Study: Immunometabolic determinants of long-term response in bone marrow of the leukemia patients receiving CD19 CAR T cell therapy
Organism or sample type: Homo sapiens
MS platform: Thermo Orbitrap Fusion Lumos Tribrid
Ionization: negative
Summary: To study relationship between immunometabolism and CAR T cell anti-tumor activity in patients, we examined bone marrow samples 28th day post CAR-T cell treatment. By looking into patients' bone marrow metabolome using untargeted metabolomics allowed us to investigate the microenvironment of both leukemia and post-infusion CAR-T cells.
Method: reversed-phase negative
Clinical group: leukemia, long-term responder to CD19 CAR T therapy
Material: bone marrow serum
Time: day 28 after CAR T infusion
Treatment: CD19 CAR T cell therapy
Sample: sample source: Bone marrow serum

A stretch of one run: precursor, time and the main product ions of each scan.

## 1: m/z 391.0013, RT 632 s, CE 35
m/z | RelativeIntensity
347.2963 | 8
286.9921 | 30
266.9856 | 100
255.8503 | 11
255.8382 | 28
245.8537 | 9
239.8551 | 11
229.8592 | 21
228.8611 | 15
223.1699 | 15
216.9887 | 42
169.9082 | 9
153.9134 | 14
116.9952 | 11

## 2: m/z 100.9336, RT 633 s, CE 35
m/z | RelativeIntensity
100.9330 | 100
83.9304 | 75
57.0341 | 4

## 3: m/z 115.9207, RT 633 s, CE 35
m/z | RelativeIntensity
115.9200 | 52
99.9252 | 100

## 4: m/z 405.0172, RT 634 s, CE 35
m/z | RelativeIntensity
304.9847 | 6
301.0081 | 20
281.0013 | 52
278.9857 | 7
276.9896 | 6
260.9951 | 82
254.9858 | 8
240.9890 | 100
231.0050 | 7
210.9989 | 6
154.9924 | 6
112.9852 | 6
92.9953 | 9
68.9954 | 7

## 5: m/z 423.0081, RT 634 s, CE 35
m/z | RelativeIntensity
318.9980 | 14
314.9861 | 8
298.9916 | 53
294.9800 | 9
279.9888 | 7
278.9850 | 100
256.9840 | 8
248.9946 | 13
228.9885 | 12
116.9954 | 9
112.9849 | 10
108.9902 | 9
92.9953 | 11
68.9954 | 9

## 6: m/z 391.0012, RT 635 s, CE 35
m/z | RelativeIntensity
347.2947 | 11
286.9918 | 25
266.9855 | 100
255.8504 | 14
255.8381 | 29
254.8405 | 7
245.8537 | 11
239.8546 | 8
229.8591 | 26
228.8612 | 18
216.9887 | 40
153.9132 | 11
152.9156 | 6
116.9953 | 13

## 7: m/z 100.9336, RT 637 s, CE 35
m/z | RelativeIntensity
100.9330 | 100
83.9304 | 66
57.0341 | 3

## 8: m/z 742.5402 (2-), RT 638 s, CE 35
m/z | RelativeIntensity
742.5372 | 82
279.2319 | 100
255.2322 | 35

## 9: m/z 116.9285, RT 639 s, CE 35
m/z | RelativeIntensity
116.9279 | 56
99.9252 | 100

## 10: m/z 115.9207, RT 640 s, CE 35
m/z | RelativeIntensity
115.9201 | 52
99.9252 | 100
83.9303 | 4

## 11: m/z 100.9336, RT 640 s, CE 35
m/z | RelativeIntensity
100.9330 | 100
83.9304 | 65
57.0341 | 4

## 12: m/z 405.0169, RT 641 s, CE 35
m/z | RelativeIntensity
304.9842 | 6
301.0082 | 11
281.0013 | 54
260.9952 | 68
254.9863 | 12
252.9887 | 6
240.9890 | 100
238.9936 | 6
231.0044 | 7
204.9888 | 6
190.9922 | 7
112.9851 | 7
92.9953 | 7
68.9954 | 7
